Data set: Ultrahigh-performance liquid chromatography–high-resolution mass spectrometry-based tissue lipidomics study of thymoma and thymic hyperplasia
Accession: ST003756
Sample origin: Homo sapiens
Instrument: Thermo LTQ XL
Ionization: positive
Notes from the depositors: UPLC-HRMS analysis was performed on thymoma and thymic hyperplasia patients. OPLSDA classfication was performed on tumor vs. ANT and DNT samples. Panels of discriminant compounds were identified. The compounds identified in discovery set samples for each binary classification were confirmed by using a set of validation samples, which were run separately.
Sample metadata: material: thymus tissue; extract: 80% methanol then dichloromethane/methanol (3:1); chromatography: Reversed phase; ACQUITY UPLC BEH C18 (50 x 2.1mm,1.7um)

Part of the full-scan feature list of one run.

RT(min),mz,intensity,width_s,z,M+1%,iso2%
7.80,708.514,1.5e6,12,1,48,10
7.80,680.483,1.0e6,11,1,45,6
7.87,744.591,2.4e5,14,1,31,5
7.87,132.102,8.6e4,9,-,-,-
7.89,102.127,6.4e5,8,-,-,-
7.92,770.607,1.6e5,12,1,36,7
7.94,102.127,6.2e5,6,-,-,-
7.96,171.149,7.0e4,24,-,-,-
8.01,102.127,6.2e5,7,-,-,-
8.02,583.577,8.4e4,9,-,-,-
8.06,538.520,8.6e5,12,1,37,3
8.06,132.102,8.8e4,96,-,-,-
8.07,700.530,1.0e6,13,1,40,5
8.09,102.127,5.5e5,4,-,-,-
8.09,121.122,2.1e5,15,-,-,-
8.16,734.572,3.3e6,16,1,45,10
8.16,731.608,1.7e5,12,-,-,-
8.19,102.127,5.4e5,4,-,-,-
8.21,732.610,5.1e4,13,1,16,35
8.22,726.545,3.2e5,13,1,30,5
8.22,121.122,2.0e5,17,-,-,-
8.30,760.588,5.9e6,16,1,47,12
8.35,810.603,3.0e6,15,1,50,12
8.35,836.615,6.5e4,14,1,48,-
8.37,102.127,5.3e5,10,-,-,-
8.40,634.541,4.1e5,11,1,34,4
8.42,452.482,7.5e4,10,-,-,-
8.42,662.571,4.5e4,11,-,-,-
8.48,121.122,2.0e5,22,-,-,-
8.51,102.127,5.6e5,4,-,-,-
8.56,102.127,6.1e5,4,-,-,-
8.60,102.127,6.0e5,6,-,-,-
8.65,177.034,1.2e5,124,-,-,-
8.66,537.535,5.8e4,10,1,28,-
8.68,102.127,5.7e5,4,-,-,-
8.71,102.127,5.6e5,4,-,-,-
8.75,812.615,9.4e4,14,1,30,9
8.78,786.603,5.5e6,18,1,49,13
8.80,121.122,2.1e5,4,-,-,-
8.88,718.539,1.4e5,11,1,28,7
8.91,102.127,5.2e5,4,-,-,-
8.93,768.557,1.0e6,13,1,46,7
8.94,563.551,6.0e4,11,1,26,5
8.96,102.127,5.9e5,5,-,-,-
9.01,102.127,5.8e5,4,-,-,-
9.06,102.127,5.8e5,4,-,-,-
9.09,102.127,6.4e5,5,-,-,-
9.25,589.567,5.9e5,14,1,38,4
9.25,634.626,4.8e5,13,1,38,4
9.26,102.127,6.2e5,9,-,-,-
9.26,776.558,5.1e4,13,1,44,10
9.28,121.122,2.0e5,13,-,-,-
9.28,718.576,1.7e5,15,1,29,6
9.30,167.013,8.3e4,6,-,-,-
9.31,118.086,1.0e5,9,1,3,-
9.33,684.205,9.7e5,14,1,64,46
9.33,522.597,3.7e5,15,1,33,4
9.35,752.560,1.6e5,12,1,32,-
9.38,794.605,6.4e4,16,1,40,11
9.40,102.127,6.4e5,10,-,-,-
9.40,744.558,6.1e5,14,1,38,5
9.40,744.591,4.9e5,17,1,39,5
9.40,118.086,9.5e4,17,-,-,-
9.41,812.618,3.4e5,16,1,32,7
9.46,121.122,2.0e5,25,-,-,-
9.55,102.127,6.4e5,12,-,-,-
9.60,171.149,7.6e4,193,-,-,-
9.63,102.127,6.6e5,4,-,-,-
9.65,720.591,9.6e4,17,1,32,-
9.67,102.127,6.4e5,7,-,-,-
9.68,118.086,9.7e4,10,-,-,-
9.72,102.127,6.5e5,4,-,-,-
9.72,121.122,1.7e5,6,-,-,-
9.72,132.102,8.4e4,15,-,-,-
9.77,121.122,1.8e5,3,-,-,-
9.79,746.607,1.9e5,19,1,30,5
9.82,102.127,6.5e5,9,-,-,-
9.86,132.102,7.6e4,6,-,-,-
9.86,796.621,4.7e4,17,1,45,-
9.91,102.127,6.5e5,6,-,-,-
9.91,770.608,4.0e5,20,1,37,-
9.94,102.127,6.2e5,4,-,-,-
9.98,132.102,8.5e4,9,-,-,-
10.01,121.122,1.9e5,12,-,-,-
10.06,102.127,6.0e5,5,-,-,-
10.08,752.561,1.0e6,16,1,47,6
10.15,702.545,2.9e5,14,1,31,4
10.15,177.034,1.2e5,92,-,-,-
10.16,102.127,6.5e5,8,-,-,-
10.16,121.122,1.9e5,7,-,-,-
10.16,132.102,9.1e4,21,-,-,-
10.16,838.632,5.5e4,15,1,41,11
10.22,102.127,6.5e5,16,-,-,-
10.37,638.572,1.4e5,11,1,25,5
10.39,610.542,5.1e5,15,1,35,3
10.39,772.621,6.0e4,20,1,43,11
10.44,102.127,6.1e5,5,-,-,-
10.53,636.558,5.7e5,15,1,39,3
10.53,664.588,1.6e5,12,1,32,5
10.63,102.127,6.0e5,5,-,-,-
10.65,121.122,1.9e5,17,-,-,-
10.65,118.086,9.5e4,8,-,-,-
10.66,728.561,1.1e6,16,1,46,6
10.68,102.127,6.3e5,5,-,-,-
10.73,102.127,6.4e5,12,-,-,-
10.77,762.603,4.6e5,18,1,38,6
10.80,759.639,2.0e5,15,1,30,6
10.90,177.034,1.1e5,9,-,-,-
10.92,121.122,1.7e5,9,-,-,-
10.94,132.102,8.4e4,58,-,-,-
10.94,811.669,7.8e4,17,1,39,-
10.95,121.122,1.9e5,9,-,-,-
10.97,788.619,1.6e6,21,1,48,8
11.04,102.127,6.5e5,5,-,-,-
11.07,785.654,7.9e4,18,1,37,9
11.09,102.127,6.7e5,8,-,-,-
11.11,121.122,1.9e5,10,-,-,-
11.21,177.034,1.1e5,64,-,-,-
11.23,102.127,6.7e5,5,-,-,-
11.23,480.514,1.7e5,14,1,20,2
11.26,102.127,6.4e5,4,-,-,-
11.30,102.127,6.9e5,9,-,-,-
11.33,121.122,1.9e5,11,-,-,-
11.42,138.055,7.1e4,133,-,-,-
11.47,102.127,6.7e5,4,-,-,-
11.51,174.160,1.0e5,82,-,-,-
11.52,102.127,7.0e5,5,-,-,-
11.54,565.566,6.0e4,11,1,28,-
11.56,610.624,4.4e4,14,1,35,8
11.63,102.127,6.9e5,7,-,-,-
11.63,121.122,1.8e5,14,-,-,-
11.63,118.086,1.0e5,26,-,-,-
11.63,132.102,8.9e4,15,-,-,-
11.72,746.572,2.6e5,14,1,31,5
11.73,102.127,7.2e5,11,-,-,-
11.73,167.013,8.9e4,165,-,-,-
11.87,102.127,7.0e5,5,-,-,-
11.87,171.149,8.0e4,44,-,-,-
11.89,121.122,1.8e5,9,-,-,-
12.00,121.122,1.9e5,7,-,-,-
12.01,174.160,1.0e5,28,-,-,-
12.05,102.127,7.0e5,12,-,-,-
12.26,121.122,1.8e5,8,-,-,-
12.26,780.591,5.0e4,17,1,44,-
12.28,758.224,1.8e5,13,1,54,35
12.31,118.086,9.7e4,11,-,-,-
12.35,121.122,1.8e5,12,-,-,-
12.37,772.621,4.7e4,24,1,39,11
12.40,102.127,7.3e5,4,-,-,-
12.44,102.127,7.0e5,4,-,-,-
12.47,102.127,6.8e5,4,-,-,-
12.49,171.149,8.0e4,48,-,-,-
12.56,102.127,7.3e5,10,-,-,-
12.61,132.102,8.5e4,6,-,-,-
12.63,102.127,7.1e5,5,-,-,-
12.65,174.160,1.1e5,58,-,-,-
12.67,102.127,7.4e5,4,-,-,-
12.67,116.143,5.6e4,289,-,-,-
12.74,121.122,1.9e5,13,-,-,-
12.76,102.127,6.5e5,5,-,-,-
12.76,118.086,1.0e5,6,-,-,-
12.83,102.127,6.9e5,5,-,-,-
12.85,102.127,7.2e5,13,-,-,-
12.88,132.102,7.8e4,14,-,-,-
12.93,612.556,7.2e4,14,1,27,4
12.97,102.127,6.4e5,4,-,-,-
12.97,121.122,1.7e5,6,-,-,-
13.00,102.127,7.0e5,4,-,-,-
13.06,121.122,2.0e5,9,-,-,-
13.09,102.127,7.0e5,9,-,-,-
13.09,167.013,8.6e4,96,-,-,-
13.11,638.572,1.1e5,14,1,29,-
13.21,102.127,6.8e5,4,-,-,-
13.27,730.576,1.9e5,17,1,33,5
13.28,102.127,7.0e5,11,-,-,-
13.34,102.127,6.9e5,4,-,-,-
13.37,102.127,7.6e5,4,1,7,-
13.37,578.587,1.4e5,15,1,25,3
13.48,118.086,1.0e5,8,-,-,-
13.53,138.055,6.8e4,48,1,4,-
13.55,102.127,6.8e5,4,-,-,-
13.62,102.127,7.0e5,6,-,-,-
13.67,102.127,7.1e5,7,-,-,-
13.76,121.122,2.1e5,7,-,-,-
13.83,813.687,6.2e5,34,1,45,-
13.85,102.127,7.3e5,6,-,-,-
13.90,102.127,6.9e5,11,-,-,-
13.90,132.102,8.1e4,18,-,-,-
13.90,594.582,4.6e4,9,1,31,7
13.95,647.460,5.2e5,10,1,38,5
13.96,787.672,1.4e6,15,1,49,8
13.96,103.111,5.1e4,526,-,-,-
13.98,646.614,9.0e4,9,1,30,-
14.00,121.122,2.9e5,15,-,-,-
14.03,430.409,4.5e5,514,-,-,-
14.06,102.127,7.4e5,6,-,-,-
14.06,620.598,2.2e5,8,1,26,4
14.11,102.127,7.3e5,6,-,-,-
14.20,102.127,7.6e5,4,-,-,-
14.21,508.545,3.9e5,8,1,27,3
